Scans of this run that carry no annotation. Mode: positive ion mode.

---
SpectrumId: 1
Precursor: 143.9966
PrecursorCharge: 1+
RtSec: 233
ms2:
  - [56.9652, 11]
  - [70.0128, 12]
  - [79.0180, 100]
  - [84.9598, 84]
  - [88.0232, 67]
  - [98.0964, 5]
  - [102.9702, 20]
  - [120.9807, 9]
  - [121.9661, 7]
  - [122.0192, 24]

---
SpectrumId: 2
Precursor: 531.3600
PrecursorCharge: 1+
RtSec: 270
ms2:
  - [62.8926, 4]
  - [86.0965, 5]
  - [95.0857, 5]
  - [166.0860, 7]
  - [180.1014, 11]
  - [241.0966, 7]
  - [310.9334, 5]
  - [402.0828, 11]
  - [531.3676, 100]

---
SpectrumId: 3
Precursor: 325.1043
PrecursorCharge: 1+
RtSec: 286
ms2:
  - [81.0703, 3]
  - [85.0285, 2]
  - [123.1171, 4]
  - [141.1275, 5]
  - [238.9674, 2]
  - [243.8591, 2]
  - [265.8758, 2]
  - [325.1050, 100]

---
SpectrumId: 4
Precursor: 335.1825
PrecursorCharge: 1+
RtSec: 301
ms2:
  - [60.0449, 7]
  - [80.0496, 7]
  - [80.0892, 3]
  - [296.2053, 4]
  - [303.1690, 4]
  - [335.1821, 100]

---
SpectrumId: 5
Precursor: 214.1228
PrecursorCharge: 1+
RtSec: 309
ms2:
  - [72.0810, 3]
  - [84.9594, 5]
  - [88.0758, 8]
  - [130.0394, 3]
  - [136.1268, 2]
  - [149.9401, 4]
  - [158.9273, 2]
  - [176.9386, 5]
  - [186.1273, 5]
  - [214.1228, 100]

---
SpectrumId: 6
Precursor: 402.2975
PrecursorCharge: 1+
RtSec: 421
ms2:
  - [62.9823, 1]
  - [122.1234, 2]
  - [129.9881, 11]
  - [258.0261, 1]
  - [343.2224, 4]
  - [402.2982, 100]

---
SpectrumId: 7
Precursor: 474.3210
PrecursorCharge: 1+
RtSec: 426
ms2:
  - [134.0600, 11]
  - [160.0394, 4]
  - [178.0499, 27]
  - [196.0605, 100]
  - [197.0639, 5]

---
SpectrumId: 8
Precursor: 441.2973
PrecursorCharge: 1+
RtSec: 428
ms2:
  - [90.9767, 12]
  - [93.9250, 1]
  - [95.0853, 1]
  - [121.1009, 1]
  - [158.9643, 3]
  - [165.0910, 1]
  - [220.9341, 1]
  - [430.3765, 1]
  - [441.2977, 100]

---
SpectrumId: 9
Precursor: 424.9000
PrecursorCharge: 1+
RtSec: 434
ms2:
  - [90.9766, 100]
  - [220.9346, 66]
  - [288.9215, 34]

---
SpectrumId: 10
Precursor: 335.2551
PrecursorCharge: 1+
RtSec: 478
ms2:
  - [90.9768, 27]
  - [113.1221, 3]
  - [151.0968, 3]
  - [158.9645, 14]
  - [226.9508, 5]
  - [335.2555, 100]

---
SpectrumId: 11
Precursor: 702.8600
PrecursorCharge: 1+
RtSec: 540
ms2:
  - [90.9768, 49]
  - [158.9638, 46]
  - [226.9515, 100]
  - [274.0230, 4]
  - [294.9394, 6]
  - [362.9273, 18]
  - [685.0410, 5]

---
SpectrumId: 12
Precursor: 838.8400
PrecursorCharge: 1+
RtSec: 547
ms2:
  - [90.9766, 28]
  - [139.9914, 6]
  - [158.9643, 55]
  - [226.9516, 100]
  - [362.9276, 14]
  - [492.8285, 9]
  - [514.1453, 7]
  - [577.1047, 8]

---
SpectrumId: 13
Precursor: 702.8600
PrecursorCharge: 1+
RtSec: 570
ms2:
  - [66.9470, 5]
  - [90.9767, 34]
  - [135.9285, 6]
  - [158.9638, 53]
  - [226.9515, 100]
  - [266.0040, 7]
  - [320.9305, 6]
  - [362.9280, 13]

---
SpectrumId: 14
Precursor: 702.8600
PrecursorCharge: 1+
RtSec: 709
ms2:
  - [90.9767, 48]
  - [158.9642, 54]
  - [226.9517, 100]
  - [362.9263, 15]

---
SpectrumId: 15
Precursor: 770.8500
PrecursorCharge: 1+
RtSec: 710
ms2:
  - [90.9767, 47]
  - [158.9642, 54]
  - [226.9518, 100]
  - [362.9272, 16]
  - [430.9139, 7]

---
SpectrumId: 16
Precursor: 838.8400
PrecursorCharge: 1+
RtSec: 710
ms2:
  - [90.9767, 43]
  - [158.9642, 51]
  - [226.9517, 100]
  - [362.9268, 18]
  - [430.9142, 11]

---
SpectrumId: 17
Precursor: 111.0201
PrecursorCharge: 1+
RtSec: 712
ms2:
  - [87.0041, 12]
  - [88.0043, 100]
  - [89.0020, 18]
  - [97.0096, 69]
  - [98.0072, 14]
  - [106.0149, 4]

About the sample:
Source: Homo sapiens
Instrument: Q Exactive
Preparation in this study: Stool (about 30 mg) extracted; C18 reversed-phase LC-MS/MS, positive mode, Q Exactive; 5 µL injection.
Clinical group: inflammatory bowel disease
Material: feces
Method: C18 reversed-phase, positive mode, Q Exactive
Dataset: SEED - Hyperbaric
Keywords: stool
